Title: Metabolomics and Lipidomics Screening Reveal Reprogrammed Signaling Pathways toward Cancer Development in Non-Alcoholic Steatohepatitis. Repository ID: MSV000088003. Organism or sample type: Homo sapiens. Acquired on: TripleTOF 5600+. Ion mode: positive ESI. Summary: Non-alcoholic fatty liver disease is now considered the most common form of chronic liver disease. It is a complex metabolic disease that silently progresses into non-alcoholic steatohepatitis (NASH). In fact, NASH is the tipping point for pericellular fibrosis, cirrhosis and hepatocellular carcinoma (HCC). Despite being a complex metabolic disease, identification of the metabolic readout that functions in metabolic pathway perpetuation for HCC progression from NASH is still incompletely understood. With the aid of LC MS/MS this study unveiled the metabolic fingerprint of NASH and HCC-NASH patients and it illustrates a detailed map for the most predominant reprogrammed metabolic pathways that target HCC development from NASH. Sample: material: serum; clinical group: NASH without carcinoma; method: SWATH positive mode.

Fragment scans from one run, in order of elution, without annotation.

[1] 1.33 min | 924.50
216.922 100
226.951 80
792.471 53
794.468 62
798.504 57
800.503 72
802.498 71
804.501 54
808.529 67
810.529 74
812.533 68
814.506 54
906.585 59
908.598 70

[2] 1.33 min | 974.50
216.922 100
226.951 94
782.443 59
790.468 55
792.464 64
954.518 84
956.532 82
958.531 92
960.511 78
962.513 74
964.548 62
966.553 72
968.549 64
974.514 56

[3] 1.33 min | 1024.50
216.924 81
226.952 79
782.439 65
1002.468 91
1004.466 90
1006.469 84
1008.458 65
1010.462 74
1012.494 90
1014.488 100
1016.485 88
1020.467 60
1022.498 88
1024.510 90

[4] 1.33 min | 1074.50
216.922 56
226.950 61
800.503 56
1052.407 71
1054.395 83
1056.391 63
1058.394 69
1060.431 81
1062.426 100
1064.400 78
1066.411 76
1068.415 64
1070.429 62
1072.449 80

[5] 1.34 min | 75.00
51.020 10
52.026 6
53.001 21
54.035 10
56.048 15
57.034 5
58.998 5
59.048 100
61.027 7
62.022 5
64.013 13
65.037 7
70.529 13
72.079 13

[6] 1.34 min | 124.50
56.050 4
60.082 3
64.016 12
70.066 11
80.948 100
82.945 37
84.045 14
84.081 10
90.977 22
104.109 7

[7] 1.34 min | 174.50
60.054 8
70.064 64
80.946 100
82.944 44
84.080 7
90.976 38
96.921 7
110.070 17
116.069 20
130.093 15
138.052 8
138.905 9
151.047 8
158.093 7

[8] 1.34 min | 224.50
80.948 100
82.945 31
90.977 35
96.922 13
134.021 5
158.965 10
159.051 5
177.062 6
191.042 13
202.067 7
203.053 63
204.057 18
218.089 6
219.084 15

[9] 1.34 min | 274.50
80.947 100
82.944 28
86.096 10
90.976 15
96.920 10
104.106 41
203.054 13
206.895 14
208.893 9
216.924 19
219.084 12
221.019 86
222.024 16
236.994 12

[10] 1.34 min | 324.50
80.946 63
82.944 25
90.975 17
104.106 16
191.041 28
196.864 13
203.051 33
206.893 24
208.890 22
216.922 46
218.919 23
221.018 85
280.091 100
281.095 24

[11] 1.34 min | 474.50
80.946 24
158.965 20
191.040 27
196.866 22
198.863 22
206.895 37
208.891 26
216.923 100
218.920 39
226.953 36
254.825 23
256.822 36
266.851 20
280.093 54

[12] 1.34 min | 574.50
191.040 23
198.862 22
206.894 39
208.891 29
216.922 100
218.919 36
226.950 35
254.824 32
256.820 40
258.818 23
264.851 25
266.848 22
382.765 23
392.796 27

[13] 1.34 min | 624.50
191.038 29
206.892 33
216.922 100
218.919 36
226.951 51
232.895 27
254.822 44
256.819 55
258.816 28
264.851 27
266.848 28
382.764 36
384.762 24
392.795 31

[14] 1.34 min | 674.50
191.040 24
203.051 20
206.893 25
216.921 100
218.919 38
226.950 52
232.895 26
254.822 24
256.820 28
266.848 20
392.791 22
400.824 22
402.822 20
430.694 18

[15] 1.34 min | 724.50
191.041 21
206.894 19
216.923 100
218.920 32
226.951 56
232.897 24
382.766 21
390.798 25
392.796 30
576.702 20
702.646 23
704.644 23
712.681 22
714.674 21

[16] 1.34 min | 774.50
216.923 100
218.919 32
226.952 62
390.800 30
392.797 35
402.826 30
752.574 36
754.565 29
760.604 47
762.601 44
764.594 31
768.606 36
770.632 41
772.625 43

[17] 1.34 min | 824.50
216.923 100
226.952 69
684.587 41
800.501 45
802.499 70
804.495 48
808.532 62
810.533 63
812.525 75
814.517 51
816.536 56
818.560 56
820.563 65
822.562 58

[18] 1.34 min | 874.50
216.921 100
226.951 75
762.594 40
790.467 42
792.466 48
794.467 46
798.486 44
800.494 67
802.497 53
804.481 45
810.523 49
812.522 45
818.552 43
854.575 44

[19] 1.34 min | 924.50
216.923 100
226.952 74
790.474 73
794.463 62
800.508 72
802.499 79
806.491 62
810.526 97
812.528 75
814.516 62
902.552 64
906.590 79
908.591 65
910.579 62

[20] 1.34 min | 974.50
216.922 100
226.951 78
782.438 75
790.465 71
952.483 77
954.529 87
956.529 93
958.523 83
960.505 73
962.522 76
964.535 91
966.551 82
968.550 72
970.526 77

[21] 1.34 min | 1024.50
216.923 78
226.951 68
782.442 65
1002.455 79
1004.449 100
1006.461 98
1008.452 87
1010.465 89
1012.500 93
1014.497 96
1016.489 84
1018.469 63
1020.471 80
1022.501 79

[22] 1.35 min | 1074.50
800.505 74
812.521 61
1052.426 80
1054.398 93
1056.392 84
1058.400 79
1060.402 88
1062.420 100
1064.419 93
1066.411 87
1068.409 74
1070.433 74
1071.458 64
1072.443 91

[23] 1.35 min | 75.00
53.001 12
55.052 8
57.056 6
59.047 100
61.034 35
64.014 26
65.038 6
67.024 3
67.051 6
69.045 25
70.064 13
71.070 14
72.079 6

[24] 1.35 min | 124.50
56.049 5
58.064 12
60.080 11
64.015 13
70.064 12
72.078 3
80.947 100
82.943 31
84.044 16
84.079 10
90.975 21
96.076 4
104.107 13

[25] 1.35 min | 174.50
60.055 10
70.065 95
80.948 100
82.945 42
84.080 7
90.978 29
110.072 15
116.072 26
130.096 11
137.070 7
138.052 8
138.908 9
151.048 6
158.093 8

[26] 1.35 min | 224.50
80.948 100
82.945 34
90.977 42
96.922 14
134.018 6
158.966 8
159.052 7
177.061 9
191.041 14
202.067 6
203.054 97
204.058 24
218.090 7
219.086 14

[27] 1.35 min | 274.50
80.948 100
82.945 29
86.097 15
90.978 15
96.923 11
104.108 68
203.054 22
206.895 13
208.893 8
216.925 17
219.086 11
221.020 85
222.024 17
236.995 13

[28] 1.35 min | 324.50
80.948 73
82.945 29
90.977 19
96.922 16
104.108 16
191.041 30
203.054 57
206.895 26
208.892 20
216.923 45
218.921 21
221.019 83
280.093 100
281.097 18

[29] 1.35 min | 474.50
80.948 26
191.042 25
196.867 21
198.864 23
206.896 38
208.893 28
216.924 100
218.922 38
226.953 34
232.900 18
254.826 27
256.823 35
266.852 20
280.096 51

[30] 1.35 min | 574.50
191.042 28
206.896 45
208.892 29
216.925 100
218.922 34
226.953 31
254.826 34
256.823 39
258.819 22
264.855 22
266.851 24
382.770 22
390.801 20
392.798 24

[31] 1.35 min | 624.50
191.042 28
203.054 27
206.897 36
216.925 100
218.922 36
226.954 48
232.899 26
254.826 39
256.823 50
258.820 26
264.855 26
266.853 26
382.768 34
392.798 30

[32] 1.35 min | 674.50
191.042 27
203.055 26
206.895 25
216.925 100
218.922 30
226.953 48
232.899 22
254.826 25
256.822 30
266.852 20
382.769 19
392.799 23
400.832 20
402.827 22

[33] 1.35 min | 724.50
191.042 24
203.053 47
216.924 100
218.922 35
226.953 54
232.899 24
256.823 23
382.769 26
390.802 25
392.798 33
400.831 24
576.704 25
704.644 24
712.668 25

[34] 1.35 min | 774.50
203.053 41
216.924 100
218.922 35
226.953 61
382.769 32
392.798 35
752.576 37
754.571 29
760.613 48
762.606 44
764.604 33
768.615 34
770.637 43
772.629 38

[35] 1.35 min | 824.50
216.923 100
226.953 62
800.503 43
802.503 71
804.505 53
806.497 53
808.540 49
810.533 85
812.535 71
814.527 54
816.547 52
818.569 42
820.570 54
822.562 58

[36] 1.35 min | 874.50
216.923 100
226.953 78
790.477 49
792.473 46
798.491 53
800.500 73
802.502 60
804.491 65
806.486 50
808.540 51
810.537 67
812.526 55
814.522 48
820.563 54

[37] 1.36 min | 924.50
216.925 100
226.953 78
790.479 77
792.475 81
798.500 81
800.502 93
802.501 91
804.491 70
810.533 88
812.524 98
902.542 69
906.606 77
908.593 78
916.582 69

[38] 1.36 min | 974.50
216.925 92
226.954 72
782.450 77
790.480 73
792.472 72
796.452 64
800.497 70
820.557 68
954.526 83
956.538 100
958.533 85
962.529 69
964.530 94
966.554 78

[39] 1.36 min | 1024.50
216.926 59
782.446 63
808.530 61
1004.483 87
1006.467 77
1008.457 88
1010.474 67
1012.486 75
1014.488 100
1016.487 74
1018.485 61
1020.475 64
1022.503 71
1024.509 74

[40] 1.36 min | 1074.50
800.501 80
802.499 64
808.513 66
810.528 94
1052.407 100
1054.393 94
1056.398 72
1060.412 73
1062.431 90
1064.430 88
1066.424 80
1068.427 81
1070.444 67
1072.444 80

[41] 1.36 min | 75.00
51.025 5
53.003 8
56.051 12
57.032 6
58.066 15
59.049 100
59.073 6
60.052 18
60.084 6
61.037 62
64.017 34
65.040 9
70.066 26
72.082 15

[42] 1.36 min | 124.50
56.051 7
58.065 24
59.073 8
60.081 19
64.015 18
70.065 13
80.947 100
82.944 34
84.044 19
84.081 10
90.975 24
96.078 16
104.107 33
118.087 21

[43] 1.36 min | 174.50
60.056 14
70.065 100
71.068 8
80.948 84
82.945 35
90.977 28
95.061 8
110.072 19
116.071 33
130.096 13
137.069 8
138.053 14
151.047 8
158.093 9

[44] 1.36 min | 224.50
80.947 94
82.944 34
90.975 38
96.921 14
104.991 7
158.963 10
191.042 15
201.074 7
202.067 8
203.052 100
204.057 32
205.058 8
218.089 10
219.085 15

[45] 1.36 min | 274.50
80.948 100
82.945 30
86.097 13
90.978 16
96.923 13
104.108 49
104.993 10
203.053 38
206.894 12
208.890 10
216.923 15
221.019 100
222.022 19
236.993 12

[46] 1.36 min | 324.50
80.947 80
82.945 35
90.977 21
134.018 17
140.068 22
191.041 32
203.052 72
206.893 27
208.891 18
216.923 48
218.920 19
221.018 73
280.092 100
281.096 17

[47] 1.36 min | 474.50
80.946 31
158.964 18
191.040 28
196.864 17
198.861 30
206.894 40
208.891 30
216.922 100
218.920 40
221.019 19
226.952 34
254.824 24
256.821 40
280.092 60

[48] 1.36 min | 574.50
191.042 33
198.864 21
206.895 44
208.892 29
216.924 100
218.922 34
226.953 34
254.826 36
256.823 47
258.820 23
264.854 26
266.851 23
382.768 22
392.797 28

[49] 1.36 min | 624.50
191.042 34
203.054 29
206.895 35
216.925 100
218.922 36
226.953 53
254.826 49
256.823 62
258.819 30
264.855 28
382.769 38
390.804 27
392.799 33
508.718 33

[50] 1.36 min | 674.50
191.042 32
203.055 65
206.896 28
216.925 100
218.923 34
226.954 48
232.900 26
254.826 32
256.823 36
382.768 23
392.798 26
400.830 23
402.829 24
430.700 22

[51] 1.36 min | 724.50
191.041 27
203.053 60
206.895 23
216.924 100
218.922 38
226.953 54
232.899 25
382.770 23
390.802 24
392.798 26
508.713 24
702.648 24
704.645 23
714.677 25

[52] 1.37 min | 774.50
203.053 62
216.924 100
226.953 62
382.769 32
392.797 33
634.660 31
644.689 30
752.574 41
758.598 31
760.612 41
762.604 44
764.608 34
770.636 42
772.630 47

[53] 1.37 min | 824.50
203.054 50
216.924 100
226.953 64
800.510 49
802.500 69
804.494 59
806.495 59
808.538 67
810.536 91
812.534 68
814.521 54
818.568 55
820.569 69
822.562 52

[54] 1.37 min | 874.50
216.924 100
226.954 74
762.606 42
792.475 51
798.500 59
800.513 58
802.510 64
804.489 45
806.484 44
808.532 54
810.537 67
812.533 56
818.547 50
856.580 48

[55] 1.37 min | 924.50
216.924 86
226.953 69
790.479 69
792.473 63
794.459 75
798.507 80
800.506 96
802.510 88
804.492 75
806.483 66
808.539 59
810.536 100
812.538 76
814.521 67

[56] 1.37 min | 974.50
216.924 95
782.449 82
790.473 79
792.474 79
794.465 91
798.455 78
952.503 80
954.533 96
956.533 100
958.533 99
960.518 86
962.511 84
964.540 93
966.558 94

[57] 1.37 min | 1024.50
782.450 61
784.447 62
1002.463 79
1004.473 100
1006.472 94
1008.461 75
1010.465 68
1012.497 79
1014.498 98
1016.491 81
1018.487 74
1020.481 77
1022.498 85
1024.491 96

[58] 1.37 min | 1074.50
800.507 71
802.495 64
810.535 52
1052.406 74
1054.405 69
1056.396 80
1058.408 82
1060.416 83
1062.432 100
1064.427 95
1066.422 79
1068.417 73
1070.458 58
1072.468 70

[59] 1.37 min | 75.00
52.999 4
55.052 6
56.044 3
58.064 12
59.057 100
61.036 44
64.016 5
69.044 6
72.078 3

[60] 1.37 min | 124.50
56.051 5
58.066 60
59.073 19
60.082 22
64.016 14
70.066 10
80.948 100
82.945 35
84.045 26
84.081 8
90.977 23
96.080 30
104.108 50
118.088 56
